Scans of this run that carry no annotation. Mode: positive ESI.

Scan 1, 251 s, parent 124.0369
124.0373(100)
119.0136(5)
80.0487(5)

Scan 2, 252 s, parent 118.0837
118.0839(100)
74.9515(5)

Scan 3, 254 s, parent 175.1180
175.1154(100)
116.0685(17)
135.9495(14)
126.0231(12)
86.0936(10)
129.0797(10)
169.0753(9)
159.0810(9)
134.0551(9)
167.0185(9)
114.0667(8)
130.0707(6)
131.0832(6)
112.0832(5)
130.0999(5)

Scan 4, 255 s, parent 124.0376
124.0370(100)
84.0811(8)
101.9302(7)

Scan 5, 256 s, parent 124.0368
124.0373(100)
113.9627(11)
121.0362(6)
118.0349(3)
109.9375(3)

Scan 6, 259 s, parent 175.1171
175.1176(100)
159.0762(47)
132.9564(20)
170.0686(14)
149.0097(13)
158.0890(12)
165.1261(11)
130.0460(10)
130.0952(9)
130.0695(9)
159.0304(9)
98.0562(8)
150.0450(8)
157.0472(7)

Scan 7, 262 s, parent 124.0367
124.0378(100)
117.9575(9)
84.0763(7)
79.0531(6)

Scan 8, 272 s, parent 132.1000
132.1004(100)
86.0935(94)
90.0544(4)
116.0343(4)
112.0245(3)
108.0700(2)
91.0547(2)
87.0963(2)
98.0585(2)
114.0622(1)

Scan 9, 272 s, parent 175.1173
175.1173(100)
159.0704(18)
160.0116(11)
86.0923(9)
130.0926(9)
161.0405(9)
161.1003(9)
157.1076(8)
116.0671(7)
113.0697(7)
84.0421(7)
129.0981(7)
133.0967(7)

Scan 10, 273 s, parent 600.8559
600.8555(100)
86.0928(47)
244.0934(33)
187.0681(30)
147.1126(29)
159.0784(21)
120.0770(20)
329.1845(17)
547.3288(17)
278.1513(16)
599.0891(16)
357.1790(16)
157.1317(15)
548.3257(15)
598.3276(14)
311.1719(13)
245.1346(12)
355.2358(12)
541.2972(12)
185.1248(12)
454.3087(12)
326.1729(11)

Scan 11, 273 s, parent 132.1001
132.1001(100)
86.0937(60)
113.9608(9)
106.0196(3)
87.0967(3)
90.0511(3)
86.0549(2)
115.9637(2)

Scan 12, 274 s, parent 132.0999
132.0993(100)
86.0933(65)
129.0247(3)
89.9520(3)
90.0504(3)
108.0742(2)
115.0839(2)
115.0485(2)
122.0182(2)
87.0950(2)
113.9638(2)
116.0351(2)
129.8300(1)

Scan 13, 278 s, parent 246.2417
246.2436(100)
88.0381(5)
199.0364(5)
139.0833(5)
107.0881(4)
238.1420(4)
110.0704(3)
194.0755(3)
239.1422(3)
215.1469(3)
225.1258(3)
229.1376(3)
242.1473(3)
205.1594(3)
223.1434(3)
231.0527(3)
244.1690(3)
185.0110(3)
149.1329(2)

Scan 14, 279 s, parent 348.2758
348.2723(100)
330.2604(12)
331.2254(11)
134.9233(11)
135.1144(10)
228.1355(9)
333.2050(9)
276.2219(8)
119.0835(8)
86.0948(8)
147.1155(8)
346.3252(8)
313.2141(8)
312.2570(8)
346.7293(8)
200.1519(7)
323.2227(7)
180.0989(7)
295.2430(7)
158.0797(7)
181.1044(7)
185.1346(7)

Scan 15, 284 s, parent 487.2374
371.2580(100)
372.2632(35)
353.2486(18)
120.0790(13)
389.2699(10)
145.1004(8)
447.2734(8)
351.1949(8)
485.2923(8)
325.2437(7)
445.2517(7)
317.2142(7)
346.1324(7)
389.2062(7)
86.0932(7)
485.3305(7)
487.2312(7)
261.1751(6)
434.2497(6)
463.2922(6)
328.2784(6)
356.1198(6)

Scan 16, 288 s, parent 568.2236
545.2093(100)
527.1966(51)
411.2185(41)
546.2097(24)
429.2316(20)
447.2422(19)
393.2082(16)
528.1995(14)
430.2358(10)
412.2215(9)
547.2080(7)
448.2441(7)
394.2095(6)
465.2541(6)
509.1905(6)
491.1768(5)
563.2174(4)
355.2636(4)
373.2729(4)
413.2285(3)
510.1881(3)
466.2589(3)

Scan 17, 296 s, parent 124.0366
124.0388(100)
121.0377(10)
84.0373(10)

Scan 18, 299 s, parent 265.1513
224.1258(100)
206.1158(55)
86.0951(46)
263.1479(43)
233.1301(43)
173.0843(30)
252.1294(27)
249.1547(26)
97.9891(24)
146.1094(24)
199.1432(23)
243.1324(22)
259.0572(22)
152.0847(20)
119.0152(20)
167.0528(20)
133.1004(19)
227.1296(19)
128.0684(18)
229.0661(18)
232.1581(18)
215.0512(17)

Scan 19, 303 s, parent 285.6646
224.1228(100)
272.1541(93)
233.1304(77)
260.1436(73)
215.1179(67)
251.1392(54)
263.1454(36)
242.1375(34)
206.1134(26)
245.1496(18)
254.1430(17)
197.1063(15)
81.0666(14)
257.1057(13)
178.0923(13)
162.0214(12)
269.1055(12)
183.0848(11)
155.0807(11)
187.1053(10)
147.1137(10)
161.1256(10)

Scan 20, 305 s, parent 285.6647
260.1459(100)
224.1252(96)
233.1309(90)
215.1191(79)
272.1537(58)
242.1323(52)
206.1148(50)
251.1408(46)
225.1264(21)
263.1514(20)
178.1011(18)
196.0923(15)
252.1456(13)
237.0760(13)
227.1311(12)
274.1520(12)
105.0674(12)
231.0939(12)
181.0948(12)
159.1152(11)
161.1294(11)
200.1158(11)

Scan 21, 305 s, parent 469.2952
447.2418(100)
457.7864(86)
429.2309(85)
355.2637(81)
465.2505(75)
419.2645(72)
410.2576(56)
419.7673(55)
428.2653(49)
411.2203(43)
446.2784(41)
458.2886(40)
448.2469(31)
373.2728(25)
428.7724(25)
437.2746(24)
356.2651(22)
449.2854(20)
448.7850(20)
401.2560(19)
410.7617(19)
466.2613(19)

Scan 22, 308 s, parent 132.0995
86.0931(100)
132.1004(71)
113.9380(3)
113.9628(3)

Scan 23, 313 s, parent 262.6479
250.1298(100)
232.1221(80)
223.1168(58)
241.1267(30)
224.1277(25)
245.1460(24)
187.1046(24)
259.1389(22)
261.1303(21)
233.1266(21)
192.0958(18)
186.9971(17)
198.0914(17)
215.1063(17)
220.0605(17)
159.1172(16)
245.2226(16)
175.0868(15)
191.1138(15)
184.0939(14)
242.1342(14)
133.0048(13)

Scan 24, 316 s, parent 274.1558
224.1232(100)
233.1254(73)
272.1512(62)
250.1249(59)
215.1160(38)
263.1532(32)
98.9718(29)
227.1913(27)
260.1529(27)
177.0788(24)
201.1704(24)
123.0357(23)
151.1369(23)
221.0867(22)
223.2778(22)
261.1212(22)
274.1577(22)
183.0881(21)
261.1425(21)
261.2994(21)
119.0818(20)
217.0480(20)

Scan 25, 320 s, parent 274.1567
272.1516(100)
215.1214(86)
233.1283(65)
263.1467(65)
206.1151(60)
195.1365(53)
190.0927(47)
224.1238(45)
251.1471(39)
127.1071(38)
133.0977(38)
262.1365(29)
267.1769(29)
214.1129(25)
254.1469(25)
196.1291(24)
226.1079(23)
255.1609(21)
136.1190(20)
242.1275(20)
252.1448(20)
102.0895(19)

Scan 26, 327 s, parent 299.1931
299.1924(100)
156.0761(12)
110.0669(11)
275.1290(7)
147.0711(6)
149.1258(6)
93.0645(5)
157.0836(4)
247.1261(4)
124.0638(4)
79.0522(4)
133.1012(4)
212.0973(3)
258.1360(3)
202.1127(3)
203.1348(3)
241.1054(3)
82.0425(3)
116.0127(3)
173.0941(3)
182.0570(3)
184.0736(3)

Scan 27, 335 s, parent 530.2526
530.2532(100)
145.0584(34)
308.1673(22)
401.2090(21)
263.1455(15)
455.2241(13)
463.2380(12)
298.1867(10)
239.1435(10)
179.0466(10)
437.2084(9)
383.2037(9)
527.3021(8)
280.1708(8)
527.3481(7)
481.2456(7)
222.1806(6)
528.3154(6)
262.1827(5)
309.1611(5)
211.0710(5)
274.1020(5)

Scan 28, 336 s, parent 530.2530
530.2496(100)
222.1793(20)
145.0587(19)
308.1678(17)
463.2469(16)
280.1691(13)
263.1409(13)
401.2043(12)
455.2216(12)
409.2070(11)
512.2542(11)
383.1929(11)
528.3505(10)
199.0749(10)
309.1741(9)
155.1397(9)
437.2202(9)
527.3722(8)
223.1663(8)
119.0863(7)
464.2431(7)
237.1698(7)

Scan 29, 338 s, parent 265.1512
254.1456(100)
224.1234(96)
233.1292(64)
263.1470(47)
242.1346(46)
215.1165(26)
251.1292(13)
201.1584(11)
241.1294(11)
170.0712(11)
217.0782(11)
199.0617(10)
157.0700(10)
255.0898(9)
199.1429(9)
243.1369(9)
157.1007(8)
137.0283(8)
250.7630(8)
234.9731(8)
190.0983(7)
256.1255(7)

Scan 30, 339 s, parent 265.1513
224.1227(100)
233.1300(73)
242.1338(64)
263.1503(47)
254.1460(42)
215.1207(30)
206.1153(19)
245.1377(17)
81.0677(14)
251.1428(14)
236.1323(11)
170.0762(9)
160.0655(9)
83.0820(9)
157.0166(8)
169.0811(8)
254.2054(8)
152.0656(7)
131.0832(7)
157.0650(7)
176.0768(6)
256.1399(6)

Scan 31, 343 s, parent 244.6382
242.1351(100)
233.1281(82)
224.1251(25)
215.1211(13)
243.1313(10)
107.0827(9)
147.1144(7)
234.1333(7)
206.1112(6)
233.2901(5)
229.0725(5)
159.1147(5)
239.1772(4)
93.0661(4)
178.0730(4)
197.9267(4)
242.7327(4)
124.9922(4)
127.0442(4)
143.0592(3)
207.1445(3)
212.0719(3)

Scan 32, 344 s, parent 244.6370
242.1351(100)
233.1277(93)
224.1215(31)
225.1288(11)
81.0677(10)
191.1016(9)
120.8469(7)
223.1117(7)
177.0802(6)
195.1171(6)
215.1117(6)
183.0663(6)
91.0524(6)
207.1095(5)
243.0914(5)
158.0755(5)
201.0232(5)
200.1120(5)
173.1346(5)
203.0553(4)
167.0784(4)
186.1340(4)

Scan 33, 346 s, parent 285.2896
240.2301(100)
285.2856(75)
240.2006(18)
232.1129(15)
241.2277(15)
273.1587(15)
175.1539(14)
272.1375(13)
276.3468(13)
248.1047(13)
251.1647(13)
258.1361(12)
198.0907(11)
207.0825(11)
95.0834(11)
222.1148(10)
270.1476(10)
283.1176(10)
147.1138(10)
149.0523(10)
93.0664(10)
228.1430(10)

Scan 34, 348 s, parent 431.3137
431.3081(100)
413.3037(48)
389.2515(31)
414.3036(30)
185.1363(28)
209.1051(27)
429.2513(26)
269.1888(24)
415.2888(24)
121.0985(23)
91.8678(22)
177.1261(22)
305.2147(22)
429.2798(22)
207.1337(21)
384.2811(20)
216.1764(19)
415.3197(19)
197.1286(19)
157.0991(19)
286.1797(19)
385.2983(19)

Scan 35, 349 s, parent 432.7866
432.7869(100)
431.2864(82)
430.2904(69)
413.3025(64)
110.0687(22)
389.2416(18)
266.1215(18)
415.3228(16)
131.0877(15)
314.2150(15)
414.3089(15)
397.3050(14)
400.3185(14)
187.1512(14)
253.1922(13)
137.0940(13)
276.1652(12)
319.2507(11)
135.1181(11)
389.2004(10)
384.2819(10)
278.2102(9)

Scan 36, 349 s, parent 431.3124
413.3040(100)
431.3075(93)
305.2123(24)
384.2933(22)
429.2725(22)
389.2490(20)
276.1633(17)
95.0827(16)
262.1809(16)
121.1012(16)
307.2288(15)
374.2811(14)
414.3039(13)
429.2273(12)
274.2204(12)
135.1138(12)
187.1469(12)
357.2555(11)
110.0676(11)
130.0472(11)
385.2963(11)
147.0423(10)

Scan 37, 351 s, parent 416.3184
357.2759(100)
397.3105(63)
358.2811(35)
339.2664(25)
398.3146(23)
159.1151(20)
149.1352(17)
147.1166(15)
375.2868(14)
135.1136(14)
161.1289(11)
213.1618(11)
227.1748(10)
243.2064(8)
215.1802(8)
201.1633(8)
414.2764(8)
214.1638(8)
340.2710(7)
109.0978(7)
116.0692(6)
289.2177(6)

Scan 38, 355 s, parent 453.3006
449.2588(100)
357.2794(79)
394.2629(53)
431.2468(23)
413.2356(19)
358.2822(18)
395.2290(17)
394.7657(17)
450.2608(17)
81.0669(15)
161.1302(14)
433.3094(13)
147.1149(12)
339.2664(9)
415.2858(9)
451.3261(8)
412.2716(7)
345.6973(7)
119.0821(7)
351.1806(6)
414.2740(6)
271.2050(6)

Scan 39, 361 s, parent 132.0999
86.0937(100)
132.1009(82)
87.0984(5)
114.0471(4)

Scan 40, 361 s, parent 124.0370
124.0372(100)
80.0426(4)
117.9534(3)

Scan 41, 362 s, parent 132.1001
132.1010(100)
86.0931(68)
113.9647(12)
116.0285(4)
121.9652(4)
113.0246(3)
86.0571(3)
87.0426(3)
90.9438(3)
87.1007(2)
112.0245(2)

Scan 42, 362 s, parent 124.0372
124.0378(100)
113.9620(5)
100.9257(4)
96.0414(4)

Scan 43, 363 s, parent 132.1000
132.1003(100)
86.0930(67)
109.0250(7)
122.0372(4)
113.9476(4)
113.9607(3)

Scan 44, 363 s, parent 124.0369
124.0372(100)
80.0468(3)

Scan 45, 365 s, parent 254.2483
233.1294(100)
241.1348(33)
136.9325(27)
124.9866(23)
242.1357(22)
169.1020(21)
185.0959(20)
84.0783(19)
195.1227(19)
81.0681(19)
209.0923(17)
187.0848(17)
205.0488(17)
152.0507(16)
211.1120(16)
161.0632(15)
210.2192(15)
85.0599(14)
173.9805(14)
187.1445(14)
200.0314(14)
197.1568(14)

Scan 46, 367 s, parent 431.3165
413.3027(100)
431.3185(90)
429.3011(36)
429.3730(30)
119.0821(23)
344.2951(22)
414.3051(21)
297.1351(19)
253.1919(18)
137.0447(18)
351.2941(17)
411.3510(16)
157.0984(16)
225.1661(14)
189.1291(14)
397.2474(13)
279.1199(13)
295.0035(13)
415.2546(13)
147.1146(12)
356.2680(12)
391.2896(12)

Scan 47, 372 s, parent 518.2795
495.2621(100)
431.2480(43)
449.2596(39)
467.2678(30)
413.2363(30)
468.2701(19)
515.3535(16)
496.2687(14)
515.2950(10)
396.2264(9)
516.2675(8)
159.1145(8)
516.3128(8)
395.2333(8)
432.2561(7)
513.2745(7)
448.2384(7)
447.2420(6)
497.2769(6)
450.2601(6)
389.2573(6)
485.2738(5)

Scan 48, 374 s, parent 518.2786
495.2602(100)
431.2440(62)
467.2675(58)
413.2362(49)
449.2570(34)
496.2631(24)
395.2263(21)
468.2711(15)
414.2357(15)
432.2538(13)
450.2597(13)
515.2974(10)
513.2729(9)
490.2843(7)
86.0952(6)
516.2960(6)
485.2808(5)
477.2668(5)
227.1804(4)
515.3491(4)
515.3844(4)
123.1134(4)

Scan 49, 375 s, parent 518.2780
495.2646(100)
431.2451(48)
413.2378(44)
467.2723(38)
395.2277(31)
449.2571(29)
496.2651(24)
468.2700(15)
414.2386(14)
432.2485(12)
513.2689(9)
515.3757(9)
450.2644(9)
469.2770(8)
516.3317(5)
335.1896(5)
490.2879(5)
225.1625(5)
231.0685(4)
123.1147(4)
515.3094(4)
159.0360(4)

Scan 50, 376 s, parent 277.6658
237.1412(100)
225.1315(77)
184.0921(18)
266.1570(16)
170.0763(14)
271.1187(14)
216.1327(12)
207.1203(11)
246.1421(10)
150.9778(9)
93.0685(9)
237.0871(9)
257.1066(9)
149.1278(9)
224.1241(9)
226.1358(9)
234.1336(9)
268.1640(9)
239.0963(8)
199.0629(7)
245.1358(7)
248.1555(7)

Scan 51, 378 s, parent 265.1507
235.1139(100)
233.1319(83)
242.1326(75)
214.1015(73)
113.9610(69)
245.1423(58)
244.1178(48)
83.0460(47)
198.1353(47)
141.0500(45)
170.9131(45)
256.0597(45)
133.0943(43)
175.0571(43)
215.1093(42)
135.1160(40)
213.1091(40)
253.0790(40)
257.2022(40)
246.1261(38)
247.1458(38)
109.0953(36)

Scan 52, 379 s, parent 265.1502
254.1465(100)
235.1165(55)
245.1403(39)
244.1242(37)
224.1230(32)
263.1405(31)
243.1274(29)
197.1042(25)
126.8334(25)
236.1371(23)
208.1878(21)
205.0940(19)
242.1251(19)
206.1099(18)
248.1772(18)
114.9679(17)
232.1106(17)
134.1013(16)
145.0940(16)
190.0024(16)
195.0734(16)
255.1373(16)

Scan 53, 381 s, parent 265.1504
245.1498(100)
95.0826(89)
224.1178(75)
107.0814(71)
233.1369(67)
181.1100(59)
113.9640(55)
143.1055(54)
165.0950(50)
221.2139(47)
247.0700(45)
128.9959(43)
227.0894(43)
242.1357(43)
259.7286(43)
145.1015(42)
111.0417(41)
213.0215(41)
240.0364(41)
246.1179(39)
253.0496(39)
262.0720(39)

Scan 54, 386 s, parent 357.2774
357.2801(100)
355.2679(29)
161.1311(12)
81.0678(11)
175.1528(10)
203.1728(7)
355.2029(7)
215.1839(6)
310.6856(6)
165.0931(5)
163.1500(5)
135.1098(5)
339.1940(5)
159.1125(5)
193.1224(5)
231.0778(4)
275.2025(4)
321.2477(4)
195.1357(4)
201.1661(4)
189.1652(4)
221.1512(4)

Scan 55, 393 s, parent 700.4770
268.2629(100)
286.2720(75)
269.2681(30)
700.4756(26)
184.0734(21)
86.0946(12)
201.1334(9)
694.4088(9)
287.2820(8)
130.0637(8)
250.2565(8)
96.9110(8)
181.0973(8)
226.0791(8)
417.1992(8)
213.1613(7)
437.1883(7)
439.1986(7)
274.1440(7)
325.1922(7)
234.9955(7)
264.2618(7)

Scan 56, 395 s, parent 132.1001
86.0929(100)
132.0990(89)
87.0974(6)
108.9828(5)
113.9633(5)
112.9908(4)

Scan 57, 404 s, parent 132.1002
132.1004(100)
86.0937(79)
115.9619(7)
87.0983(7)
122.0192(6)
88.0333(4)

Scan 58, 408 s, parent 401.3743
401.3731(100)
358.2838(16)
342.3011(10)
324.2882(6)
102.0515(4)
264.2695(4)
294.2795(3)
357.2781(3)
135.1134(2)
306.2780(2)
325.2874(2)
161.1340(2)
265.2531(1)
296.2977(1)
343.3058(1)
103.0573(1)
147.1180(1)
358.2362(1)
276.2662(1)
382.3193(1)
114.0908(1)
195.1368(1)

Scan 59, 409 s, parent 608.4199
608.4210(100)
357.2780(77)
449.2573(35)
431.2472(30)
413.2364(27)
358.2809(18)
467.2722(14)
395.2260(14)
450.2573(11)
432.2503(9)
414.2404(7)
599.4137(6)
135.1151(6)
247.1696(6)
599.9136(5)
216.0630(5)
468.2761(5)
161.1316(5)
590.4127(4)
403.2662(4)
175.1467(4)
412.2830(3)

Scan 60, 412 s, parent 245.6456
234.1376(100)
225.1345(52)
243.1473(36)
233.1340(17)
240.0816(13)
124.0715(11)
144.0622(11)
207.0916(11)
153.1228(10)
216.1282(10)
221.0081(10)
226.1797(10)
119.0835(10)
135.0471(10)
149.1282(10)
213.1729(10)
83.0802(9)
171.0799(9)
182.0964(9)
188.9805(9)
219.1247(9)
86.0948(9)

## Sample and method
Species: Mus musculus
Instrument: maXis
Preparation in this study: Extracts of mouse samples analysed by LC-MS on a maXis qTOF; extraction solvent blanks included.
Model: MUP-uPA
Genotype: Iga knockout
Data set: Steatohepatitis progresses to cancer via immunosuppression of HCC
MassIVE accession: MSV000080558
